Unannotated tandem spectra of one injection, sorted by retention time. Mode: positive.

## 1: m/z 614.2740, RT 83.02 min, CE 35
m/z | rel_int
279.300 | 315
351.122 | 672
395.806 | 312
418.480 | 292
441.181 | 302
453.497 | 344
533.090 | 292
567.673 | 344
570.040 | 512
572.035 | 597
573.049 | 453
576.488 | 285
577.582 | 344
578.278 | 334
579.470 | 397
595.463 | 1000
596.600 | 693
604.463 | 403

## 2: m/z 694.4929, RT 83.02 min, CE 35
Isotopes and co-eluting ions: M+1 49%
m/z | rel_int
607.299 | 63
663.339 | 1000
676.120 | 42

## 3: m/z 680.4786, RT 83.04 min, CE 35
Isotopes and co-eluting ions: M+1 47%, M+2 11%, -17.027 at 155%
m/z | rel_int
225.032 | 130
393.436 | 99
461.333 | 127
477.321 | 111
499.822 | 134
506.307 | 93
549.302 | 137
571.190 | 130
609.053 | 96
621.352 | 105
635.478 | 99
639.967 | 170
645.186 | 240
649.865 | 209
661.771 | 100
663.270 | 1000
664.273 | 108
665.430 | 126

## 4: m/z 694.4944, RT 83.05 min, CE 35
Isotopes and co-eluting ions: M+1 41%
m/z | rel_int
607.485 | 86
663.468 | 1000

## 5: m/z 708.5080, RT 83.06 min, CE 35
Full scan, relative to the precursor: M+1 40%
m/z | rel_int
606.911 | 52
607.525 | 93
663.449 | 1000
689.865 | 51

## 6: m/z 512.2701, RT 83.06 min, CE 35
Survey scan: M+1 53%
m/z | rel_int
219.177 | 183
337.341 | 179
381.414 | 139
391.242 | 209
407.443 | 108
409.456 | 135
415.082 | 231
438.432 | 193
450.377 | 106
457.348 | 447
466.036 | 151
467.152 | 434
468.366 | 158
470.918 | 176
476.794 | 255
493.408 | 414
494.163 | 696
494.997 | 1000

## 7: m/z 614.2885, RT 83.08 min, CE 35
m/z | rel_int
381.407 | 307
395.687 | 294
441.178 | 315
464.380 | 320
485.219 | 359
551.342 | 550
555.160 | 337
560.943 | 242
568.214 | 540
569.713 | 263
572.335 | 496
581.272 | 342
585.812 | 236
591.530 | 469
595.635 | 1000
596.443 | 934
604.779 | 280
606.324 | 339

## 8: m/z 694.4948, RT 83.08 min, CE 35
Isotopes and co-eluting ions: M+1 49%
m/z | rel_int
607.340 | 88
662.819 | 71
663.467 | 1000

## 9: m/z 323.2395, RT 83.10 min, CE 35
m/z | rel_int
105.009 | 176
107.039 | 121
119.044 | 164
123.032 | 182
143.115 | 130
149.127 | 198
169.019 | 173
171.025 | 176
183.100 | 186
197.120 | 129
245.268 | 264
247.285 | 438
265.145 | 241
267.152 | 148
282.127 | 122
287.229 | 278
305.278 | 1000
308.199 | 177

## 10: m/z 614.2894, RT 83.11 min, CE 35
m/z | rel_int
279.266 | 114
284.124 | 141
443.390 | 101
481.549 | 117
485.352 | 230
512.424 | 121
525.286 | 115
533.766 | 130
553.184 | 101
558.250 | 158
567.623 | 377
568.670 | 418
572.237 | 105
573.256 | 389
581.750 | 101
595.508 | 1000
596.416 | 458
605.042 | 202

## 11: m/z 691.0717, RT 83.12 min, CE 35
m/z | rel_int
403.421 | 267
425.341 | 281
473.385 | 430
491.560 | 510
614.502 | 419
630.491 | 343
631.563 | 1000
635.456 | 370
644.190 | 375
645.327 | 599
655.652 | 613
658.611 | 399
663.286 | 487
668.927 | 314
672.830 | 979
673.609 | 913
678.836 | 312
681.673 | 427

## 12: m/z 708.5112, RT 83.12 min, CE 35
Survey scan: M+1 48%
m/z | rel_int
607.266 | 143
662.918 | 198
663.520 | 1000
689.784 | 77

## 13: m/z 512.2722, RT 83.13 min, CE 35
m/z | rel_int
251.270 | 97
266.283 | 97
309.201 | 141
351.288 | 114
397.954 | 220
410.293 | 175
422.207 | 87
451.919 | 283
458.123 | 155
467.104 | 113
470.828 | 160
474.036 | 177
475.464 | 198
485.220 | 195
494.128 | 1000
495.506 | 86
498.012 | 124
506.591 | 307

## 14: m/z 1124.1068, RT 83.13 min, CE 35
m/z | rel_int
623.510 | 300
680.241 | 319
755.748 | 333
783.689 | 400
880.160 | 280
892.994 | 335
921.468 | 282
950.077 | 369
1004.174 | 507
1059.939 | 438
1068.566 | 226
1075.357 | 893
1088.189 | 437
1104.071 | 1000
1106.200 | 352

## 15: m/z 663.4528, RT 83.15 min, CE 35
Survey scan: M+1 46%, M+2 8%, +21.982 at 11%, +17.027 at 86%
m/z | rel_int
495.402 | 63
551.307 | 513
607.371 | 1000

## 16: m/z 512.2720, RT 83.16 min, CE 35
m/z | rel_int
289.957 | 110
293.328 | 148
354.175 | 81
373.057 | 219
397.032 | 119
416.017 | 110
427.215 | 93
434.943 | 76
451.163 | 154
455.111 | 96
459.218 | 140
466.215 | 206
469.659 | 195
476.296 | 204
484.368 | 261
486.704 | 129
494.518 | 1000
505.416 | 86

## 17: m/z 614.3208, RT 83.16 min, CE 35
m/z | rel_int
255.323 | 160
370.724 | 108
399.405 | 141
441.491 | 115
498.110 | 176
556.180 | 149
557.308 | 133
558.398 | 100
567.585 | 121
572.097 | 114
573.241 | 172
579.367 | 202
581.739 | 113
584.295 | 116
595.486 | 464
596.228 | 1000
597.370 | 174
607.531 | 150

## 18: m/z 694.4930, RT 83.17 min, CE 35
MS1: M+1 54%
m/z | rel_int
608.371 | 73
663.326 | 503
664.469 | 1000
676.711 | 44
677.337 | 64

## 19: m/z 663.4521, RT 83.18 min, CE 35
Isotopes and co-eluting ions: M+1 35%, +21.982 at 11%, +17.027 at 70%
m/z | rel_int
495.368 | 64
551.398 | 491
607.413 | 1000

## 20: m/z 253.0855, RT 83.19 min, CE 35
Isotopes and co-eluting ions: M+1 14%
m/z | rel_int
102.975 | 47
129.029 | 96
150.950 | 1000
151.992 | 48
175.014 | 76
197.090 | 160
212.155 | 52
217.170 | 52
225.213 | 141
235.134 | 302
238.197 | 188

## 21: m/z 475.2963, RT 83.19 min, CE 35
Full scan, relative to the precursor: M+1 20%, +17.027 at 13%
m/z | rel_int
363.216 | 364
419.145 | 1000

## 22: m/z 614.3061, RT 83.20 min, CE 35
m/z | rel_int
293.236 | 188
311.307 | 273
334.991 | 244
443.216 | 273
470.116 | 197
510.011 | 495
527.514 | 332
553.498 | 241
567.334 | 263
568.231 | 210
569.578 | 276
572.517 | 261
573.480 | 309
577.664 | 371
582.181 | 301
595.430 | 790
596.401 | 1000
597.150 | 228

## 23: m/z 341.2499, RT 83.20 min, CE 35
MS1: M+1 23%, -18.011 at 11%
m/z | rel_int
109.087 | 49
121.053 | 60
135.019 | 49
161.029 | 46
247.208 | 68
248.265 | 57
314.362 | 47
323.270 | 936
324.281 | 1000

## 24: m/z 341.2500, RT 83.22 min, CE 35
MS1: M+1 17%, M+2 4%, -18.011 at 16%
m/z | rel_int
135.107 | 48
247.306 | 42
323.288 | 1000

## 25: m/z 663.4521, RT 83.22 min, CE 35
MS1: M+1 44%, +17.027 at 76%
m/z | rel_int
495.369 | 71
551.329 | 562
607.367 | 1000

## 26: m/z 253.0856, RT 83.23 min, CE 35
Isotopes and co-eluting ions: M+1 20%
m/z | rel_int
123.052 | 60
129.052 | 111
150.956 | 1000
175.082 | 53
177.041 | 60
179.224 | 54
185.129 | 57
211.132 | 79
211.899 | 87
217.173 | 84
225.088 | 152
235.168 | 309
238.003 | 126
243.829 | 41

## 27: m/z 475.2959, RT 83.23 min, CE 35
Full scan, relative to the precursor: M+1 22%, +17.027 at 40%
m/z | rel_int
363.178 | 349
419.187 | 1000

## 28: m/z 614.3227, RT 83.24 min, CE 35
m/z | rel_int
291.152 | 154
309.168 | 158
316.971 | 334
323.300 | 286
395.411 | 214
459.516 | 192
483.679 | 253
525.474 | 176
553.479 | 272
554.433 | 191
567.657 | 520
582.013 | 203
591.169 | 403
595.493 | 943
596.417 | 1000
597.472 | 434
604.473 | 520
609.928 | 164

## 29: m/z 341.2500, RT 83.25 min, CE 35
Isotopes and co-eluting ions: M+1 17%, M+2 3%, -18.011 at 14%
m/z | rel_int
135.106 | 42
323.327 | 1000

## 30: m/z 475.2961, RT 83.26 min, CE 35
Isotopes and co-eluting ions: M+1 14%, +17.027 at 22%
m/z | rel_int
363.140 | 354
419.221 | 1000
457.393 | 50

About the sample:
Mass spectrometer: LTQ-FT (Thermo Fisher Scientific)
Sample: blank or medium control
Title: LC-MS analysis of parsley
